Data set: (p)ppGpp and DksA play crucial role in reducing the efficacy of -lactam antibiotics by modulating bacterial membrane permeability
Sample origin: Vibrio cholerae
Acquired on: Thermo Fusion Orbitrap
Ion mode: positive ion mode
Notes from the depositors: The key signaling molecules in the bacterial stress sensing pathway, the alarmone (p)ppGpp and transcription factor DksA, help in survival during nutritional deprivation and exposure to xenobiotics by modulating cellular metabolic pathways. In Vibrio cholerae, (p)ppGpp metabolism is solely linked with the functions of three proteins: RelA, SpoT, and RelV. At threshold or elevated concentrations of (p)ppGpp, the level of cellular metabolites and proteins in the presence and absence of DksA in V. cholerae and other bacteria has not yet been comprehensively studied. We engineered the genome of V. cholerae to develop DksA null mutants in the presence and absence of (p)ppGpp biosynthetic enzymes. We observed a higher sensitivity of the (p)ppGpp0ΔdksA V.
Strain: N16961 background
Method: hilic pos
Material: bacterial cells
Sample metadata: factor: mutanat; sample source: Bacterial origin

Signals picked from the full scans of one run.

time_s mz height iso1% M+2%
390 187.1190 2.3e4 - -
390 278.8809 1.5e4 - -
390 416.9153 1.3e4 - -
390 386.7589 1.1e4 - -
390 370.7849 9.9e3 - -
390 542.6762 7.8e3 - -
390 486.7155 5.9e3 - -
390 246.1085 5.9e3 - -
390 400.9414 4.8e3 - -
390 526.7023 4.7e3 - -
392 320.1453 5.2e4 18 -
392 254.1266 4.6e4 - -
392 244.2020 3.0e4 - -
392 214.8499 2.7e4 - -
392 332.8108 1.9e4 - -
392 358.1012 1.4e4 - -
392 408.7408 1.2e4 - -
392 375.2239 1.0e4 - -
392 238.1526 1.0e4 - -
392 390.7694 8.4e3 - -
392 316.8369 8.0e3 - -
392 496.6500 6.7e3 - -
392 275.8475 5.5e3 - -
392 411.7803 5.2e3 - -
394 286.7844 2.6e4 - -
394 384.7613 2.1e4 - -
394 180.9039 1.6e4 - -
394 198.8760 9.9e3 - -
394 142.9481 9.4e3 - -
394 264.0901 7.8e3 - -
394 508.0032 7.4e3 - -
394 498.6473 7.0e3 - -
394 352.8135 6.6e3 - -
394 334.8088 6.3e3 - -
394 386.7407 5.5e3 - -
394 434.6497 5.4e3 - -
394 556.6058 5.4e3 - -
394 460.6734 4.9e3 - -
394 306.2640 4.4e3 - -
395 94.9297 4.2e4 - -
395 111.0554 2.5e4 - -
395 368.7875 2.3e4 - -
395 406.7433 2.0e4 - -
395 244.1656 1.8e4 - -
395 288.7819 1.4e4 - -
395 362.7144 1.4e4 - -
395 422.7172 1.4e4 - -
395 306.7872 1.2e4 - -
395 254.1612 1.1e4 - -
395 360.9781 1.1e4 - -
395 194.1468 1.0e4 - -
395 322.7611 9.8e3 - -
395 324.7584 9.8e3 - -
395 266.1057 9.4e3 - -
395 684.2028 7.2e3 - -
395 480.6758 7.1e3 - -
395 108.0557 6.7e3 - -
395 194.1022 6.4e3 - -
395 392.7669 6.1e3 - -
395 454.8712 5.6e3 - -
395 464.7020 5.5e3 - -
395 466.6993 5.3e3 - -
395 370.7668 5.2e3 - -
397 143.1179 2.2e4 - -
397 235.1540 2.0e4 - -
397 389.2396 1.0e4 - -
397 418.6758 9.8e3 - -
397 264.2534 9.2e3 - -
397 272.8080 9.1e3 - -
397 161.1285 6.9e3 - -
397 187.1571 4.8e3 - -
397 146.0813 4.7e3 - -
397 348.7380 4.7e3 - -
397 518.6320 4.5e3 - -
399 202.1550 2.2e4 - -
399 360.7170 1.4e4 - -
399 251.2047 8.1e3 - -
399 482.6734 7.3e3 - -
399 364.7121 6.6e3 - -
399 268.9461 6.1e3 - -
401 487.1659 2.5e4 - -
401 527.1584 2.5e4 - -
401 325.1130 2.1e4 - -
401 679.0652 2.0e4 - -
401 168.1496 1.8e4 - -
401 131.1342 1.2e4 - -
401 72.0445 1.0e4 - -
401 130.7194 7.2e3 - -
401 84.0809 6.9e3 - -
401 537.1660 6.4e3 - -
401 545.3224 6.3e3 - -
401 122.0894 5.9e3 - -
401 444.0315 5.0e3 - -
401 594.5621 4.9e3 - -
401 199.1917 4.6e3 - -
403 153.0999 3.8e4 - -
403 617.0647 1.7e4 - -
403 505.1761 1.5e4 - -
403 203.0811 1.1e4 - -
403 115.0885 9.8e3 - -
403 129.1388 9.3e3 - -
403 151.0965 7.2e3 - -
403 260.0530 6.2e3 - -
403 619.0621 4.5e3 - -
403 307.1905 4.5e3 - -
404 286.2377 4.5e3 - -
406 160.9014 6.3e4 - -
406 280.1625 1.0e4 - -
406 145.1084 7.7e3 - -
406 328.7691 7.4e3 - -
406 444.6993 5.6e3 - -
408 371.3157 1.8e4 - -
408 368.7224 7.4e3 - -
408 436.6471 6.9e3 - -
408 330.7664 6.5e3 - -
408 89.0598 6.3e3 - -
408 338.6881 5.3e3 - -
408 226.1590 5.2e3 - -
408 133.0860 5.1e3 - -
410 270.8105 2.6e4 - -
410 344.7431 1.8e4 - -
410 346.7405 1.4e4 - -
410 259.2268 1.2e4 - -
410 141.1638 1.2e4 - -
410 107.0704 1.1e4 - -
410 308.7844 1.0e4 - -
410 420.6730 9.8e3 - -
410 186.8283 8.4e3 - -
410 320.7168 7.7e3 - -
410 404.6990 6.8e3 - -
410 188.8254 6.5e3 - -
410 170.8543 5.2e3 - -
410 322.7140 5.1e3 - -
410 83.0857 5.1e3 - -
410 318.7194 5.0e3 - -
410 137.0652 4.9e3 - -
410 112.0758 4.5e3 - -
411 233.1496 4.4e4 - -
411 163.1329 3.7e4 13 -
411 237.0904 3.5e4 - -
411 215.1754 2.1e4 - -
411 308.7665 2.0e4 - -
411 144.9275 1.6e4 - -
411 310.7639 1.3e4 - -
411 96.9219 1.3e4 - -
411 127.1230 1.2e4 - -
411 137.1325 9.3e3 - -
411 139.1482 8.8e3 - -
411 175.1329 8.4e3 - -
411 205.0859 7.1e3 - -
411 334.6935 6.6e3 - -
411 244.7870 6.6e3 - -
411 170.0964 6.1e3 - -
411 438.6445 5.7e3 - -
411 118.0944 5.2e3 - -
411 125.1074 5.1e3 - -
411 396.6466 5.1e3 - -
411 327.0082 5.0e3 - -
411 136.0757 5.0e3 - -
411 402.7017 4.8e3 - -
411 446.6968 4.6e3 - -
413 289.2737 1.9e4 20 -
413 148.6567 1.6e4 - -
413 304.2483 1.5e4 - -
413 260.7609 1.1e4 - -
413 302.7505 8.8e3 - -
413 306.3004 7.2e3 - -
413 217.1071 6.5e3 - -
413 484.6528 6.2e3 - -
413 116.0529 6.0e3 - -
413 388.3423 5.8e3 - -
413 250.8653 5.6e3 - -
413 227.1755 5.6e3 - -
413 142.0863 5.6e3 - -
413 115.0868 5.5e3 - -
413 115.0503 5.4e3 - -
413 125.0710 5.1e3 - -
413 522.6266 4.5e3 - -
415 667.2293 5.4e4 27 -
415 103.0755 5.2e4 - -
415 419.3157 5.0e4 27 -
415 128.0707 4.7e4 - -
415 129.1023 3.9e4 - -
415 689.2112 3.1e4 - -
415 217.1547 2.5e4 - -
415 779.1176 1.8e4 - -
415 229.0586 1.4e4 - -
415 297.2398 1.4e4 - -
415 262.7581 1.2e4 - -
415 391.2844 1.2e4 - -
415 199.1693 1.2e4 - -
415 297.2173 1.2e4 - -
415 101.0598 1.1e4 - -
415 71.0857 1.1e4 - -
415 382.6989 1.1e4 - -
415 254.8365 8.8e3 - -
415 292.7925 8.5e3 - -
415 199.2057 7.6e3 - -
415 246.7841 7.4e3 - -
415 215.1254 6.9e3 - -
415 213.2074 6.5e3 - -
415 153.1274 6.4e3 - -
415 172.1526 5.9e3 - -
415 195.1228 5.4e3 - -
415 494.6056 5.4e3 - -
415 366.7249 4.9e3 - -
417 149.0234 2.2e4 - -
417 85.1013 1.9e4 - -
417 247.2268 1.4e4 - -
417 226.8208 1.3e4 - -
417 234.8339 1.3e4 - -
417 287.2217 1.2e4 - -
417 384.6963 1.1e4 - -
417 89.1075 1.1e4 - -
417 336.6907 1.1e4 - -
417 283.2245 8.6e3 - -
417 348.7590 7.8e3 - -
417 300.7534 7.8e3 - -
417 292.7980 7.7e3 - -
417 228.8180 7.6e3 - -
417 104.9924 7.1e3 - -
417 282.8397 6.7e3 - -
417 294.7898 6.5e3 - -
417 146.0812 6.1e3 - -
417 520.6294 5.4e3 - -
417 329.0052 5.4e3 - -
417 142.0350 5.3e3 - -
417 218.8599 5.3e3 - -
417 98.9190 5.1e3 - -
417 225.1444 4.6e3 - -
419 132.0881 5.0e4 - -
419 290.8004 1.8e4 - -
419 244.7919 1.1e4 - -
419 293.1748 7.6e3 - -
419 366.7307 7.5e3 - -
419 408.7229 7.0e3 - -
419 546.6532 6.5e3 - -
419 284.2948 6.2e3 - -
419 584.6092 5.7e3 - -
419 452.3219 5.7e3 - -
419 99.0806 4.9e3 - -
419 236.8317 4.6e3 - -
420 324.7404 2.8e4 - -
420 326.7379 2.5e4 - -
420 296.3061 2.1e4 24 -
420 400.6705 1.5e4 - -
420 242.7948 1.4e4 - -
420 588.6511 1.4e4 - -
420 426.6945 1.3e4 - -
420 445.1202 1.2e4 - -
420 372.7461 1.0e4 - -
420 196.9524 9.1e3 - -
420 328.7358 8.8e3 - -
420 374.7439 8.7e3 - -
420 434.7466 7.6e3 - -
422 414.7438 5.7e4 - -
422 306.7743 5.6e4 - -
422 638.7008 5.0e4 - -
422 250.8078 4.8e4 - -
422 350.7641 4.2e4 - -
422 576.7005 4.1e4 - -
422 388.7200 4.0e4 - -
422 450.7204 3.6e4 - -
422 550.6767 3.6e4 - -
422 612.6768 3.2e4 - -
422 478.7421 3.2e4 - -
422 308.7720 2.9e4 - -
422 650.6328 2.7e4 - -
422 390.7178 2.7e4 - -
422 652.6309 2.4e4 - -
422 452.7182 2.3e4 - -
422 352.7618 2.3e4 - -
422 614.6750 2.2e4 - -
422 678.6547 2.1e4 - -
422 252.8055 2.0e4 - -
422 552.6747 1.9e4 - -
422 812.5899 1.9e4 - -
422 169.0374 1.9e4 - -
422 752.5873 1.6e4 - -
422 424.6968 1.4e4 - -
422 357.2403 1.4e4 - -
422 586.6532 1.3e4 - -
422 714.6320 1.2e4 - -
422 516.6981 1.1e4 - -
422 329.1726 1.1e4 - -
422 312.8083 1.0e4 - -
424 476.7441 6.3e4 - -
424 231.0994 5.6e4 - -
424 271.1306 5.0e4 - -
424 234.8399 4.1e4 - -
424 676.6567 3.5e4 - -
424 370.7539 3.2e4 26 -
424 378.7860 3.0e4 - -
424 289.1412 2.7e4 - -
424 278.8297 2.5e4 - -
424 414.2154 2.4e4 - -
424 640.6987 2.4e4 - -
424 168.8622 2.2e4 - -
424 483.0759 2.1e4 - -
424 136.9603 2.0e4 - -
424 514.7002 1.9e4 - -
424 512.7209 1.7e4 - -
424 416.7418 1.7e4 - -
424 648.6535 1.6e4 - -
424 317.1151 1.5e4 - -
424 712.6333 1.5e4 - -
424 79.9899 1.5e4 - -
424 578.6984 1.5e4 - -
424 814.5874 1.4e4 - -
424 438.7882 1.3e4 - -
424 538.7444 1.2e4 - -
424 116.8910 1.2e4 - -
424 372.7522 1.1e4 - -
424 318.7838 1.0e4 - -
424 409.2717 9.5e3 - -
424 343.2245 8.6e3 - -
426 474.7650 6.3e4 - -
426 310.8472 6.1e4 - -
426 428.7958 6.1e4 - -
426 180.8715 6.0e4 - -
426 474.7836 5.7e4 - -
426 124.9227 5.6e4 - -
426 532.8252 5.5e4 - -
426 266.8392 5.2e4 - -
426 348.7849 5.1e4 - -
426 140.9365 4.6e4 - -
426 276.8505 4.6e4 - -
426 634.7422 4.3e4 - -
426 432.8510 4.3e4 - -
426 388.8606 4.1e4 - -
426 376.8067 4.1e4 - -
426 672.6980 3.8e4 - -
426 138.9195 3.8e4 - -
426 516.8305 3.6e4 - -
426 114.8939 3.6e4 - -
426 350.7826 3.6e4 - -
426 294.8799 3.3e4 - -
426 636.7214 3.2e4 - -
426 376.8256 3.1e4 - -
426 336.8715 3.0e4 - -
426 406.8268 3.0e4 - -
426 414.7624 2.9e4 - -
426 268.8367 2.5e4 - -
426 336.8527 2.4e4 - -
426 278.8661 2.4e4 - -
426 338.8320 2.3e4 - -
426 510.7417 2.3e4 - -
426 610.6972 2.2e4 - -
426 574.7212 2.2e4 - -
426 448.7413 2.1e4 - -
426 294.9294 2.1e4 - -
426 434.8298 1.8e4 - -
426 210.8727 1.8e4 - -
426 710.6539 1.7e4 - -
426 450.7388 1.4e4 - -
426 514.7183 1.3e4 - -
426 548.6977 1.2e4 - -
426 203.0855 1.0e4 - -
426 457.2715 9.3e3 - -
426 488.6946 7.0e3 - -
427 512.8743 3.6e4 - -
427 552.8096 1.8e4 - -
427 656.7231 1.4e4 - -
429 276.9078 6.4e4 - -
429 454.8325 5.5e4 - -
429 204.9276 4.8e4 - -
429 456.8117 3.1e4 - -
429 470.8639 1.4e4 - -
429 453.1674 1.0e4 - -
433 164.9300 4.6e4 - -
433 532.9617 3.8e4 - -
434 624.9306 6.0e4 - -
434 542.9272 5.8e4 - -
434 202.9435 5.7e4 - -
434 712.9205 5.4e4 - -
434 432.9218 5.3e4 - -
434 630.9175 4.7e4 - -
434 706.9333 4.6e4 - -
434 734.9231 4.2e4 - -
434 460.9244 4.1e4 - -
436 902.9224 6.4e4 - -
436 842.9353 6.3e4 - -
436 543.9417 6.3e4 - -
436 298.2433 6.2e4 - -
436 625.9449 6.1e4 - -
436 502.9401 5.8e4 - -
436 727.4385 5.8e4 111 -
436 686.4362 5.6e4 - -
436 719.9288 5.6e4 - -
436 584.9435 5.5e4 - -
436 809.4412 5.5e4 - -
436 768.4397 5.2e4 - -
436 510.9377 5.2e4 - -
436 943.9245 5.1e4 - -
436 924.9391 5.0e4 - -
436 794.9233 4.9e4 - -
436 526.9470 4.6e4 - -
436 645.4345 4.5e4 - -
436 850.4426 3.9e4 - -
436 563.4318 3.8e4 - -
